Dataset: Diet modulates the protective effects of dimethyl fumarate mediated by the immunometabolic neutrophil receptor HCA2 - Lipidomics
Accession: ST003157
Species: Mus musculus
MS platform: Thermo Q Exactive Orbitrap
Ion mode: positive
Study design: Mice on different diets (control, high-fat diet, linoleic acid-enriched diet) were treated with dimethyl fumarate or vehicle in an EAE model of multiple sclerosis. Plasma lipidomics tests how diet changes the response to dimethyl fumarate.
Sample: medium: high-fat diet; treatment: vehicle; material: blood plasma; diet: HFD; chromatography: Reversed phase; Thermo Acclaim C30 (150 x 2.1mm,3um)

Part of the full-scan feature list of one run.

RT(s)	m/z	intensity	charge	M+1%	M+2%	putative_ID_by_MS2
1298	1320.156	9.3e7	1	98	50
1298	1968.735	2.5e7	1	154	-
1300	1329.217	5.8e7	1	96	-
1300	383.366	2.8e7	1	29	-
1300	1304.208	2.6e7	-	-	-
1300	681.636	1.7e7	-	-	-
1303	1344.232	2.9e7	1	63	-
1303	906.848	1.8e7	1	65	24	TG 54:1, C57H108O6 [M+NH4]+
1303	932.864	1.7e7	1	60	22	TG 56:2, C59H110O6 [M+NH4]+
1303	1277.189	1.4e7	-	-	-
1303	958.879	1.2e7	1	71	-
1306	397.382	1.9e7	1	31	-
1306	699.604	1.0e7	-	-	-
1309	680.633	3.6e7	-	-	-
1312	1319.236	1.0e9	1	98	49
1312	1326.278	7.6e8	1	96	48
1312	1976.884	1.8e8	1	142	108
1312	1969.833	1.6e8	1	145	-
1312	675.677	1.4e8	1	52	13
1312	1325.271	5.1e7	-	-	-
1312	1331.231	4.8e7	1	99	42
1312	1302.208	4.5e7	1	104	-
1312	1026.995	3.7e7	1	75	-
1312	1986.934	3.5e7	-	-	-
1312	1309.253	3.3e7	1	90	46
1312	1981.824	2.9e7	1	117	-
1312	1974.777	2.1e7	1	134	-
1314	369.351	1.0e9	1	30	4
1314	668.634	3.7e8	1	51	13
1314	1019.952	1.0e8	1	76	32
1314	1324.188	6.0e7	1	107	55
1314	1950.874	5.8e7	1	153	109
1314	673.589	5.7e7	1	52	14
1314	916.868	1.1e7	1	50	-
1317	1293.221	4.8e8	1	97	47
1317	1300.262	1.3e8	1	92	44
1317	1917.803	1.1e8	1	146	108
1317	1943.817	9.9e7	1	145	102
1317	642.618	5.2e7	1	45	11
1317	1276.192	3.5e7	1	93	49
1317	1948.764	2.1e7	1	158	-
1317	1305.218	1.5e7	1	92	-
1317	1927.861	1.3e7	-	-	-
1317	1955.807	1.2e7	1	137	93
1320	1267.205	1.7e8	1	94	44
1320	1891.787	5.3e7	1	143	101
1320	1298.174	4.9e7	1	96	47
1320	1250.178	3.1e7	1	95	46
1320	1922.751	2.9e7	1	146	93
1320	1272.160	2.8e7	1	95	44
1320	1896.738	1.8e7	1	148	105
1322	1307.231	2.0e7	1	84	-
1322	1281.221	1.1e7	1	92	84
1328	619.603	1.1e7	1	43	-
1331	892.872	1.1e7	1	65	21
1339	1323.270	3.3e7	1	97	48
1339	1328.224	2.4e7	1	99	49
1339	1980.836	1.1e7	1	136	99
